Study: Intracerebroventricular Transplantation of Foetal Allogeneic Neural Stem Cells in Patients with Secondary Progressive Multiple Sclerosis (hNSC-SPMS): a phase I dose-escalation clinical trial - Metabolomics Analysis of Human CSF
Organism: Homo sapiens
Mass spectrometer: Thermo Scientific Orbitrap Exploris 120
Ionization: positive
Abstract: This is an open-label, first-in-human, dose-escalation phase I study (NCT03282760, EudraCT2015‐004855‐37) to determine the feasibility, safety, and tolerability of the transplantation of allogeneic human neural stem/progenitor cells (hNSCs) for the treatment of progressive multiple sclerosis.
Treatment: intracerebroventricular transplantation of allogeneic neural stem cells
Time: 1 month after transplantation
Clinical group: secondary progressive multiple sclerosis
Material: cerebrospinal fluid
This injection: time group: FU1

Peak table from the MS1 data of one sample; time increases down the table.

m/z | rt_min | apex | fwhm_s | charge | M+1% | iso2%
155.9870 | 4.11 | 7.1e4 | 2 | - | - | -
98.9845 | 4.11 | 6.1e4 | 2 | - | - | -
159.9648 | 4.12 | 1.4e5 | 18 | - | - | -
181.9959 | 4.12 | 1.0e5 | 4 | - | - | -
120.5257 | 4.12 | 6.9e4 | 8 | - | - | -
168.4837 | 4.12 | 6.1e4 | 6 | - | - | -
213.9462 | 4.12 | 5.9e4 | 4 | - | - | -
213.9828 | 4.12 | 5.4e4 | 2 | - | - | -
121.9580 | 4.12 | 5.4e4 | 3 | - | - | -
101.1076 | 4.12 | 5.4e4 | 2 | - | - | -
227.9828 | 4.12 | 1.2e5 | 17 | - | - | -
334.0465 | 4.12 | 7.8e4 | 4 | - | - | -
741.1959 | 4.12 | 7.5e4 | 4 | - | - | -
110.5124 | 4.12 | 5.4e4 | 4 | - | - | -
98.0141 | 4.13 | 2.7e5 | 2 | - | - | -
128.9509 | 4.13 | 1.4e5 | 24 | - | - | -
191.0012 | 4.13 | 8.6e4 | 7 | - | - | -
125.9643 | 4.13 | 6.8e4 | 5 | - | - | -
100.1123 | 4.13 | 6.4e4 | 3 | - | - | -
130.9665 | 4.13 | 5.5e5 | 29 | - | - | -
72.9371 | 4.13 | 9.7e4 | 3 | - | - | -
117.0261 | 4.13 | 5.5e4 | 4 | - | - | -
78.5003 | 4.14 | 7.6e4 | 8 | - | - | -
122.0194 | 4.14 | 5.4e4 | 2 | - | - | -
100.9320 | 4.14 | 5.4e4 | 3 | - | - | -
225.2212 | 4.14 | 4.9e4 | 1 | - | - | -
217.0032 | 4.14 | 4.7e4 | 4 | - | - | -
391.1089 | 4.14 | 6.0e4 | 5 | - | - | -
98.5035 | 4.14 | 5.6e4 | 3 | - | - | -
141.0910 | 4.14 | 5.3e4 | 6 | - | - | -
98.0162 | 4.15 | 1.8e5 | 4 | - | - | -
119.0897 | 4.15 | 6.0e4 | 5 | - | - | -
92.5036 | 4.15 | 6.0e4 | 5 | - | - | -
200.9912 | 4.15 | 5.3e4 | 11 | - | - | -
279.5418 | 4.15 | 5.2e4 | 2 | - | - | -
111.0234 | 4.15 | 1.5e5 | 3 | - | - | -
267.2683 | 4.15 | 5.4e4 | 4 | - | - | -
172.1332 | 4.15 | 5.3e4 | 8 | - | - | -
113.0295 | 4.16 | 9.8e4 | 2 | - | - | -
294.8629 | 4.16 | 5.8e4 | 11 | - | - | -
174.9765 | 4.16 | 5.3e4 | 5 | - | - | -
79.0179 | 4.16 | 5.6e4 | 4 | - | - | -
172.9958 | 4.16 | 5.4e4 | 5 | - | - | -
186.0761 | 4.17 | 5.2e4 | 5 | - | - | -
169.0059 | 4.17 | 5.1e4 | 6 | - | - | -
160.9696 | 4.17 | 4.7e4 | 6 | - | - | -
203.0855 | 4.17 | 2.0e5 | 2 | - | - | -
657.2274 | 4.17 | 6.0e4 | 5 | - | - | -
191.0012 | 4.17 | 5.3e4 | 5 | - | - | -
333.2907 | 4.17 | 5.0e4 | 2 | - | - | -
257.2669 | 4.18 | 5.1e4 | 4 | - | - | -
303.8838 | 4.18 | 5.0e4 | 8 | - | - | -
115.9642 | 4.18 | 4.6e5 | 8 | - | - | -
114.0171 | 4.18 | 9.3e4 | 3 | - | - | -
98.5014 | 4.18 | 5.0e4 | 5 | - | - | -
183.1015 | 4.18 | 4.6e4 | 6 | - | - | -
107.0199 | 4.19 | 2.1e5 | 4 | - | - | -
522.1368 | 4.19 | 8.4e4 | 16 | - | - | -
225.0429 | 4.19 | 6.7e4 | 8 | - | - | -
184.9855 | 4.19 | 5.3e5 | 1 | - | - | -
156.9660 | 4.19 | 2.6e5 | 16 | - | - | -
101.0113 | 4.19 | 7.2e4 | 6 | - | - | -
234.9566 | 4.19 | 1.3e5 | 26 | - | - | -
217.9984 | 4.19 | 6.1e4 | 5 | - | - | -
156.9906 | 4.20 | 3.5e5 | 4 | - | - | -
98.0143 | 4.20 | 2.0e5 | 1 | - | - | -
159.9619 | 4.20 | 1.2e5 | 10 | - | - | -
165.9829 | 4.20 | 5.5e4 | 9 | - | - | -
411.0939 | 4.20 | 6.8e4 | 10 | - | - | -
146.9614 | 4.20 | 5.0e4 | 2 | - | - | -
178.9750 | 4.20 | 4.6e4 | 2 | - | - | -
112.5197 | 4.21 | 2.3e5 | 2 | - | - | -
101.0118 | 4.21 | 8.8e4 | 3 | - | - | -
123.0404 | 4.21 | 7.9e4 | 5 | - | - | -
184.9609 | 4.21 | 7.3e4 | 16 | - | - | -
78.9990 | 4.21 | 7.1e4 | 26 | - | - | -
153.1274 | 4.21 | 6.4e4 | 7 | - | - | -
129.0660 | 4.21 | 4.6e4 | 3 | - | - | -
90.5071 | 4.21 | 5.6e5 | 1 | - | - | -
181.9958 | 4.21 | 6.5e4 | 4 | - | - | -
487.1101 | 4.21 | 5.7e4 | 2 | - | - | -
172.9960 | 4.21 | 5.1e4 | 6 | - | - | -
98.5220 | 4.22 | 5.2e4 | 3 | - | - | -
113.0711 | 4.22 | 5.6e4 | 4 | - | - | -
128.9044 | 4.22 | 5.3e4 | 5 | - | - | -
279.5420 | 4.22 | 5.2e4 | 1 | - | - | -
156.1019 | 4.23 | 4.8e4 | 6 | - | - | -
375.0950 | 4.23 | 5.1e4 | 2 | - | - | -
187.9595 | 4.23 | 4.8e4 | 12 | - | - | -
343.2480 | 4.23 | 4.7e4 | 7 | - | - | -
90.5070 | 4.24 | 6.4e5 | 4 | - | - | -
119.5174 | 4.24 | 9.4e4 | 6 | - | - | -
96.9610 | 4.24 | 9.0e4 | 7 | - | - | -
596.1559 | 4.24 | 5.9e4 | 5 | - | - | -
300.5554 | 4.24 | 5.3e4 | 12 | - | - | -
100.1123 | 4.24 | 5.3e4 | 4 | - | - | -
313.2374 | 4.24 | 5.3e4 | 7 | - | - | -
74.0601 | 4.24 | 5.2e4 | 3 | - | - | -
370.3551 | 4.24 | 4.9e4 | 9 | - | - | -
254.2196 | 4.24 | 4.8e4 | 6 | - | - | -
